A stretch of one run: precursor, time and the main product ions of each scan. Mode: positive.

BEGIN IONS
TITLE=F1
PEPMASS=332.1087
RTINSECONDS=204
78.9203 6
95.0835 5
99.0803 5
102.0945 5
105.0274 4
121.0250 4
134.0459 4
143.1694 5
149.0599 100
150.0643 17
165.0530 5
218.0880 5
239.0765 4
242.0766 7
247.0795 4
255.0688 5
269.1151 5
288.1509 4
END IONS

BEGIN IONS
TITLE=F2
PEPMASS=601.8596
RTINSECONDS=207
89.0575 47
133.0878 45
163.0711 30
177.1167 44
188.0965 24
244.1551 24
268.0648 33
337.1068 44
369.1226 28
375.1504 23
498.6644 24
568.7527 26
590.8665 25
593.0026 22
593.3411 60
594.3529 32
599.8826 39
601.8591 100
END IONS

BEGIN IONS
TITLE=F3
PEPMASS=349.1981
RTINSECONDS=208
99.0423 4
99.0800 4
121.0978 4
130.9999 4
147.1160 5
149.0548 5
163.0217 4
173.8993 5
183.1000 4
203.1110 6
219.1008 4
224.1086 4
233.1551 3
276.1237 3
287.1567 4
318.1044 3
347.1777 14
349.1978 100
END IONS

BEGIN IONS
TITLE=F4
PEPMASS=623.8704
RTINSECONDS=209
89.0601 56
133.0845 27
177.1111 42
188.1036 48
209.1132 24
301.1575 30
307.1421 28
337.1058 33
338.1155 28
378.0639 25
443.5119 29
468.2498 42
537.5132 25
615.3589 50
615.8606 42
621.3916 40
622.0300 100
623.8680 82
END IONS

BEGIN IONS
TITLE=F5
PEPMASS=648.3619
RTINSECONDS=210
89.0580 6
133.0845 13
140.0724 4
144.0758 4
175.0897 4
177.1131 6
233.0764 5
337.1046 89
337.1628 4
338.1053 16
365.1382 4
637.3737 7
637.8542 5
645.3530 4
645.8784 15
646.3898 11
646.8572 4
648.3633 100
END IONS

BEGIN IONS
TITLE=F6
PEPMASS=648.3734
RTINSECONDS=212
89.0618 9
102.0684 4
131.0737 4
133.0856 3
144.0775 4
177.1104 10
199.1245 7
221.1443 8
243.1542 8
287.1758 6
331.1531 3
335.1798 9
337.1024 100
337.1991 5
338.1076 18
365.0998 3
365.1326 4
645.8859 6
END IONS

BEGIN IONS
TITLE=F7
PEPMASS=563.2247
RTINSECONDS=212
137.1040 6
151.0221 7
177.1119 6
197.0532 6
249.1079 19
249.1453 8
269.0406 9
281.2086 6
301.0890 7
337.1035 100
338.1093 15
338.2031 10
339.1031 9
392.0404 7
443.0319 7
531.7977 7
533.5143 6
561.2347 7
END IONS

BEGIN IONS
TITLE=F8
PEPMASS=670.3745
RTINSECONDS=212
133.0865 16
161.1212 6
166.0910 9
177.1153 8
189.0422 6
210.1223 9
327.1528 7
337.1688 7
606.3535 7
628.8009 6
659.3944 11
659.8821 6
660.3888 11
667.8955 50
668.3715 6
668.4068 10
668.8377 8
670.3774 100
END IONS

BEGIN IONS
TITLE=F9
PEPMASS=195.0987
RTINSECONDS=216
90.0062 5
127.0926 4
135.0444 14
136.0784 5
154.0632 5
155.0006 5
155.0544 3
155.1081 4
170.9809 3
177.0487 4
180.0503 5
191.0212 2
192.9915 2
193.1003 3
195.1015 100
END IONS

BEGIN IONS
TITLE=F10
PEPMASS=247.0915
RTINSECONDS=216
95.0497 5
95.0884 7
117.0716 8
131.0487 8
155.1062 6
189.1602 5
193.0119 6
195.0196 8
197.0106 6
199.0676 7
201.0584 6
208.0429 8
221.0509 6
226.1224 10
231.1290 6
236.1046 6
247.0922 100
END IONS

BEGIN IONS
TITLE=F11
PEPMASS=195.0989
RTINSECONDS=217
83.9281 6
89.0594 5
99.0493 7
105.0314 6
107.0879 9
113.0581 5
126.0882 6
133.0846 6
135.0433 16
137.0962 4
144.0663 10
151.1062 4
153.0267 4
172.9478 6
173.0182 7
177.0875 6
195.1006 100
END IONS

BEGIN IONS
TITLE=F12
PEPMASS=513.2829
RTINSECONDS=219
87.0447 30
89.0603 24
119.0860 21
123.0439 23
166.0868 41
188.1062 25
210.1147 48
211.1219 20
276.1547 19
289.1794 20
337.1017 26
359.0468 20
377.2366 20
407.6768 21
416.8714 19
511.2920 48
511.6257 31
513.2869 100
END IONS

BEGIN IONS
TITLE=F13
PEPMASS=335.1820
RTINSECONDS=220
105.0340 3
106.0405 2
111.0779 1
134.9770 2
149.0583 3
149.0963 1
150.0620 2
153.0670 2
211.1988 2
218.1493 2
223.0446 3
266.3115 2
281.8289 2
295.0307 2
333.1409 3
333.1736 3
333.1999 3
335.1823 100
END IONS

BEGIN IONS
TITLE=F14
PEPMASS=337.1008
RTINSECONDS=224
109.1021 1
133.1009 1
137.0682 1
149.0707 1
159.0453 1
167.0674 1
170.8690 1
193.1256 1
216.0977 1
235.1003 1
253.1339 1
260.9645 1
275.1491 1
278.1379 1
299.6740 1
321.1656 1
335.1826 15
337.1043 100
END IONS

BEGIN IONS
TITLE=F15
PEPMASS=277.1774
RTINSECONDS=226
110.0735 7
116.0357 13
121.0993 7
123.1169 11
125.0972 10
164.0756 10
188.0847 8
195.1217 8
199.0868 10
204.1056 9
214.9214 8
234.1492 10
255.0871 8
259.1881 8
263.1198 8
267.0475 8
268.1471 8
277.1766 100
END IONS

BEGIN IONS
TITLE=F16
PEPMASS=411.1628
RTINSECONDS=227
117.0721 7
131.0897 6
135.1095 8
150.0610 8
159.1044 8
163.0808 8
167.0663 7
215.0231 10
256.1278 6
291.1172 8
292.1651 7
299.1650 7
303.0830 6
322.2403 8
326.1333 7
373.1093 7
409.2301 14
411.1653 100
END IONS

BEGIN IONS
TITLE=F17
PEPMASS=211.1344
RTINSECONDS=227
97.0632 6
99.0456 6
99.0788 7
105.0339 12
106.0383 11
113.0574 8
119.0866 8
123.0461 6
123.1209 7
135.0820 5
135.1147 15
141.0882 6
149.0594 100
153.1266 6
175.1084 8
175.1452 21
193.1252 8
193.1636 5
END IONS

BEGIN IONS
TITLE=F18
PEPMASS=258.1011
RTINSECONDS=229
105.0350 100
106.0479 28
109.0998 13
148.9897 12
151.1099 13
163.0787 39
163.1040 12
164.0747 33
179.0054 24
195.0838 13
209.0648 29
215.0200 54
234.9386 13
237.0393 13
237.0990 19
238.0886 23
239.1617 12
245.0525 13
END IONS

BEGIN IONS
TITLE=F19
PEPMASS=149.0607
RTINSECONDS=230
80.9502 1
104.0051 2
105.0329 25
135.1051 6
140.0681 2
149.0594 100
END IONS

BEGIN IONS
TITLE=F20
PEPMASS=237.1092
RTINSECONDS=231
95.0835 6
105.0322 14
105.0474 6
105.0705 5
119.0891 4
125.9827 4
136.0527 4
153.0536 9
162.0784 5
163.0555 17
163.0775 42
203.1385 4
206.0694 5
216.0812 4
225.0778 5
226.0808 6
227.0775 9
237.1102 100
END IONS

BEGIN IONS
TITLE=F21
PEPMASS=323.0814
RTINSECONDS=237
99.0830 8
121.1022 8
125.0917 8
135.1154 8
137.0631 8
145.0608 9
181.0009 9
197.0132 38
215.0214 100
222.0697 10
233.0270 10
244.0193 10
285.1774 13
289.1694 9
296.0972 9
297.1025 9
313.0932 20
323.0824 35
END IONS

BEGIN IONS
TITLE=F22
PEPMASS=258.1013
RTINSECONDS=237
105.0325 18
118.0940 7
145.0717 4
151.0276 4
160.9913 10
163.0484 4
163.0756 32
164.0793 18
173.0485 5
179.0032 16
197.0115 46
197.0828 26
206.0875 15
209.0723 4
215.0235 61
216.0252 7
255.0598 5
258.1012 100
END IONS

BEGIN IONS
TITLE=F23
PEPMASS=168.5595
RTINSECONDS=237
79.0551 5
88.9902 4
96.9950 3
105.0320 100
112.0746 5
112.9918 6
118.9921 3
131.0048 8
132.0085 4
133.1274 5
141.9547 4
146.9814 5
149.0074 6
157.0518 26
157.9935 7
160.9945 4
166.0588 33
END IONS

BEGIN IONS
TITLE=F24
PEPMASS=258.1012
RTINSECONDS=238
105.0341 16
145.0727 6
160.9907 5
163.0739 13
164.0775 7
165.0798 3
179.0002 13
191.0580 2
197.0118 35
197.0835 29
198.0167 3
206.0891 16
209.0654 10
215.0202 44
218.0651 2
233.0309 3
240.1278 3
258.1014 100
END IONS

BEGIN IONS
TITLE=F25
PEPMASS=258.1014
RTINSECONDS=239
105.0332 20
117.0911 5
118.0940 4
160.9913 6
163.0756 18
164.0791 8
179.0042 10
186.0703 4
197.0126 29
197.0823 16
206.0902 11
207.0512 3
209.0659 6
215.0217 37
216.0241 4
240.1306 5
255.0568 4
258.1017 100
END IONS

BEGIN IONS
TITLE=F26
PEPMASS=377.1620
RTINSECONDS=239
179.0023 4
191.0556 2
197.0122 6
197.0827 4
209.0666 3
215.0269 5
258.1018 100
295.0842 4
313.1002 4
END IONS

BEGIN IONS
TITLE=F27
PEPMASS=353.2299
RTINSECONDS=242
123.0417 1
128.1090 1
174.1456 1
175.1049 3
184.9824 1
193.1431 1
195.0985 2
271.1613 1
287.0789 1
288.9494 1
311.0594 1
331.0507 2
333.1750 1
344.3544 2
349.1201 1
351.1825 5
351.2190 13
353.2284 100
END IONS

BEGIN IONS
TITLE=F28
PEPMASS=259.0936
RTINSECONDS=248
259.0939 100
END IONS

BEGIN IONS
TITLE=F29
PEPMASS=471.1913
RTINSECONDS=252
105.0336 5
158.0221 7
175.1031 6
227.0582 23
233.0846 20
245.0698 15
246.0715 13
253.1393 5
261.1077 42
262.1155 7
263.0773 33
301.0956 31
302.1031 6
319.1116 12
450.1587 6
468.2724 6
469.2455 8
471.1918 100
END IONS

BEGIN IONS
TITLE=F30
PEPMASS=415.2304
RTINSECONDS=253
83.0879 26
123.1116 21
125.0993 100
131.0898 35
151.1142 27
169.0836 27
227.1336 45
228.9839 29
230.1183 35
236.1417 25
251.1326 24
261.1166 47
287.1120 22
291.1711 23
292.1042 28
369.1508 54
371.2450 27
413.1656 23
END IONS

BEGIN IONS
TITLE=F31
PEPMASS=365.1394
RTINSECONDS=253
125.0564 2
133.0718 2
163.0206 1
165.0576 2
173.0666 2
182.0976 1
191.0946 2
207.0941 1
209.1076 2
211.1326 2
245.0575 2
279.1237 2
287.0577 1
289.1584 1
335.1433 2
347.2216 1
363.2151 18
365.1369 100
END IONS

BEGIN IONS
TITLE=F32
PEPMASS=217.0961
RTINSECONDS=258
80.9509 6
134.8819 4
149.0769 3
156.1429 3
157.0889 4
173.0566 3
178.9984 3
184.1014 5
188.0771 5
192.9691 3
194.1179 5
199.1254 3
203.0603 3
212.9499 4
215.0177 3
217.0991 100
END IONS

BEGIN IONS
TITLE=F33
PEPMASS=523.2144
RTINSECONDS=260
139.0689 6
143.0843 13
159.1179 7
163.0789 8
183.1141 7
201.1190 9
261.0905 7
330.0989 8
403.1740 13
463.1983 10
471.3524 7
498.4984 5
508.0076 8
520.2961 15
521.2357 13
521.2889 20
521.3454 22
523.2128 100
END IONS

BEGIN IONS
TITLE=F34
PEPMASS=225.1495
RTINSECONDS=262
83.0862 9
96.0544 6
121.1045 7
123.0789 8
129.0569 9
137.0966 7
139.1095 8
154.9823 7
161.9710 14
177.9781 9
185.0981 8
193.0992 11
202.1052 7
203.1066 10
209.0124 7
209.0859 7
217.0091 7
225.1474 100
END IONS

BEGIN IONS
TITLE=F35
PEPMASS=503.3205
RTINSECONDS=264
143.0838 14
147.1190 13
165.0877 11
177.0949 12
196.1027 10
201.1266 14
226.9011 10
227.1237 17
233.0315 14
233.0790 26
261.1429 11
301.1762 14
329.1754 13
337.0999 12
391.1726 12
410.4793 12
501.2892 26
503.3135 100
END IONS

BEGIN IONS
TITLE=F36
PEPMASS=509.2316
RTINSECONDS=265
125.0051 8
143.1038 7
174.0078 8
189.0724 7
209.1186 7
223.1663 7
233.0780 12
253.1840 8
277.2009 9
312.0767 8
373.2007 9
479.1278 7
506.2531 14
506.3099 10
507.2198 9
507.2770 11
507.3259 11
509.2292 100
END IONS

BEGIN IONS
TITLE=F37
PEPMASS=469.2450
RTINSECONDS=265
125.0991 11
129.0569 13
135.1188 12
153.0918 14
162.9671 16
202.9845 12
227.1264 15
259.0949 12
260.0934 13
261.1077 100
262.0918 12
263.0875 13
309.1013 12
445.2230 14
466.1449 13
467.2191 12
467.2639 35
469.2406 86
END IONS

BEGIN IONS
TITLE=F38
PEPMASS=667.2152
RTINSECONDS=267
337.1044 45
338.1084 9
353.0986 100
354.0519 2
354.1012 25
355.1066 3
END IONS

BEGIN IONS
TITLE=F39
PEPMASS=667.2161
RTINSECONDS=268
83.0852 2
333.8776 2
336.2278 3
337.1034 58
337.2011 4
338.1085 14
339.1047 3
353.0177 3
353.0977 100
353.2325 2
354.1014 25
355.1044 4
357.1840 2
365.1271 3
END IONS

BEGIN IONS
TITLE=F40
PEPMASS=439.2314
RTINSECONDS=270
79.0572 8
99.0805 12
110.0943 8
183.1062 7
193.0860 7
195.1807 7
197.0105 7
233.0592 8
261.1427 7
267.0996 10
267.2036 7
317.1695 7
389.1134 7
436.2173 7
437.1937 8
437.2417 7
437.2875 13
439.2316 100
END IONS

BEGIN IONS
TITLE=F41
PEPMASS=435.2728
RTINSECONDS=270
83.0854 4
163.0649 4
179.1019 5
182.0733 5
227.1259 10
231.0566 7
244.0058 4
249.1535 4
270.9256 5
279.1147 4
280.2407 5
319.1237 5
335.1935 4
361.8745 5
433.1898 7
433.2570 24
433.3023 7
435.2692 100
END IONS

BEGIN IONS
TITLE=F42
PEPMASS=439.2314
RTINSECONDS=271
93.0708 8
95.0830 6
175.1144 5
187.0968 5
217.0463 6
245.0785 9
251.1267 7
287.1596 6
310.0988 7
318.0909 6
360.0873 6
377.1686 6
421.3027 8
437.1612 5
437.2135 7
437.2481 22
437.2891 20
439.2271 100
END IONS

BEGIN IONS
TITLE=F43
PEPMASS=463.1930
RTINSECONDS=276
109.1044 5
123.0820 5
125.0923 8
140.1433 5
189.1830 6
227.1262 5
252.0690 7
255.1544 8
292.9270 5
321.1636 5
347.1066 7
359.1513 5
423.0852 5
425.2504 5
461.1352 7
461.2141 9
461.2471 11
463.1987 100
END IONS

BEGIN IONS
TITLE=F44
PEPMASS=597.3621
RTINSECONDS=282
180.1026 100
181.1072 20
269.1367 46
270.1311 15
279.1581 11
305.1887 62
313.9828 11
333.1753 10
349.1926 20
351.1817 21
351.2129 15
353.2229 14
355.2470 10
366.1111 12
594.3443 18
595.2570 11
595.3475 44
597.3555 83
END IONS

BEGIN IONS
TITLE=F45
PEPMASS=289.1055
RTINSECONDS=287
83.0842 6
106.0855 6
119.0864 11
127.1484 10
141.0036 10
150.9865 10
153.0230 8
153.0550 7
169.1557 8
184.1224 7
214.0913 8
220.1341 16
225.0862 6
238.9851 12
242.2385 8
245.1516 8
271.2248 7
289.1063 100
END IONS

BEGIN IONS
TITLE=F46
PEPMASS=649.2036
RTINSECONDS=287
197.1113 2
227.1308 4
228.1316 3
245.1572 2
317.1737 2
333.1792 3
334.1763 3
335.0877 25
335.2263 3
336.0872 4
337.1054 100
338.1121 12
339.1062 4
341.0493 3
409.2213 2
472.2821 3
563.2964 2
END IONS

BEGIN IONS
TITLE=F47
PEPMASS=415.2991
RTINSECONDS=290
101.0610 9
124.0727 11
127.0856 9
149.0537 8
155.1087 10
163.0767 9
227.0339 8
228.9813 8
271.0435 11
292.1580 8
309.9875 7
320.7795 12
356.1495 7
368.1538 11
379.2579 8
387.1659 8
413.2375 8
415.3040 100
END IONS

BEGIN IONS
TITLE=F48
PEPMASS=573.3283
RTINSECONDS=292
123.0794 17
125.0959 21
189.1121 15
227.1229 23
238.0874 9
243.1183 11
261.1077 33
337.1056 100
338.1118 16
365.1404 22
366.1374 12
366.2097 10
369.2285 18
385.2171 27
413.2155 35
473.2542 10
555.3228 17
556.3199 16
END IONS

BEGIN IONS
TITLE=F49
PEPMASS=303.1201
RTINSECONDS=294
99.0797 6
106.0895 6
109.1044 5
123.0812 8
149.0575 5
165.0877 7
186.0829 5
192.9955 6
207.0945 8
211.0820 5
211.9389 7
237.0116 7
270.1634 8
278.1407 7
285.0531 5
285.1217 5
295.1594 8
303.1236 100
END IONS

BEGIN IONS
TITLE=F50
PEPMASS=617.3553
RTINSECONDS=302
143.1088 48
167.1133 49
194.1113 48
197.0153 58
227.1294 54
244.8667 46
303.1528 52
333.1644 49
338.1239 54
351.1791 66
365.2625 57
394.6855 52
415.2265 86
429.2321 97
503.2911 48
581.3472 100
598.3475 54
615.3641 54
END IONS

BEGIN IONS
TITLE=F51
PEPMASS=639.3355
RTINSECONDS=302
156.0960 12
177.1158 9
195.0940 16
260.1913 9
315.0645 13
365.1447 11
391.0887 9
451.2372 10
503.2589 13
555.1138 13
579.0773 12
621.3171 10
635.4275 20
636.4432 17
637.2941 14
637.3456 25
637.4080 15
639.3351 100
END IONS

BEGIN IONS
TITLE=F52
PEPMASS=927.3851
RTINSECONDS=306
247.1435 4
305.1850 8
365.2121 8
507.2421 5
567.2597 12
627.2747 8
687.3004 5
688.2968 4
747.3260 4
748.3190 4
790.9984 4
807.3350 5
867.3718 25
868.3661 7
869.3621 5
923.0114 16
924.0183 6
927.3832 100
END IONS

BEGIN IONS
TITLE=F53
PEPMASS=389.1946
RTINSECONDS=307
93.0717 6
119.0872 5
123.0454 4
153.0858 4
158.9984 4
171.0997 5
175.0896 5
190.9793 7
227.0667 6
233.0830 12
306.1460 5
313.1620 4
316.0409 4
324.3062 5
329.8297 5
373.1843 4
387.2614 11
389.1957 100
END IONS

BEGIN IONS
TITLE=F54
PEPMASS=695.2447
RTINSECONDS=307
89.0615 3
163.1339 4
233.0846 4
335.2137 4
337.1048 14
338.1101 3
339.1151 3
356.2175 3
362.1798 4
381.1318 100
382.1365 22
383.1348 5
411.1488 3
430.2765 3
454.2439 4
633.4141 3
693.3525 4
693.4503 3
END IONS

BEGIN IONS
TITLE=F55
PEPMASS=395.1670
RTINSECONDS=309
97.0988 6
105.0338 10
116.0682 9
137.0605 14
149.0611 7
162.1130 11
167.0565 6
197.0733 10
264.2466 6
312.1064 6
332.2357 6
335.1481 9
337.1000 7
357.1986 8
368.1085 6
393.1735 9
393.2219 9
395.1622 100
END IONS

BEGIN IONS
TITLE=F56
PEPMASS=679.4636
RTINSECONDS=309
182.0935 2
226.9378 3
321.1123 5
337.1023 14
363.1145 3
363.1758 3
365.1364 28
366.0807 2
366.1371 11
367.1309 3
381.1310 8
438.2029 3
561.2489 2
599.2506 3
677.3143 4
677.3469 5
677.3914 4
679.4597 100
END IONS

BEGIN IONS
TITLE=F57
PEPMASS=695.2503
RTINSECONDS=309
143.0838 5
255.0370 3
266.0295 3
290.1956 3
301.0960 3
308.1597 3
337.1050 19
338.0986 5
371.2059 4
381.1283 100
382.1313 12
383.1285 5
395.1751 5
414.7415 4
534.7919 4
596.0370 4
621.3951 6
692.8937 4
END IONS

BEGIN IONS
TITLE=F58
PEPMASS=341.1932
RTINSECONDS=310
77.0356 2
105.0347 3
163.0743 21
164.0793 1
179.9966 3
183.0695 2
184.1063 2
199.0654 2
245.0585 2
252.1125 2
269.1413 2
285.1340 2
298.1090 1
313.1300 2
339.1057 4
339.1738 3
339.2479 3
341.1935 100
END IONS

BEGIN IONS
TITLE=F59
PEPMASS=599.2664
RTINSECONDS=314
99.0815 10
142.9390 15
145.0124 9
201.0977 10
227.1291 15
261.1082 12
279.1918 9
311.1255 100
312.1309 33
313.1199 9
313.1527 9
357.1877 10
365.1367 23
393.2744 9
427.0852 9
596.3092 33
597.3256 45
599.2659 44
END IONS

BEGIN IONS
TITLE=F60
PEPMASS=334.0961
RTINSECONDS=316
105.0335 12
149.0595 100
150.0634 14
197.0119 3
215.0222 3
334.0970 17
END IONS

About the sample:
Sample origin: Homo sapiens
Instrument: maXis
Preparation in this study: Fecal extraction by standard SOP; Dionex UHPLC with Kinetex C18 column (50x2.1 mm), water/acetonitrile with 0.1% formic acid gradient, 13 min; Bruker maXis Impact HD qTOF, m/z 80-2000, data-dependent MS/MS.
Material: feces
Project: Danone fermentation study
Accession: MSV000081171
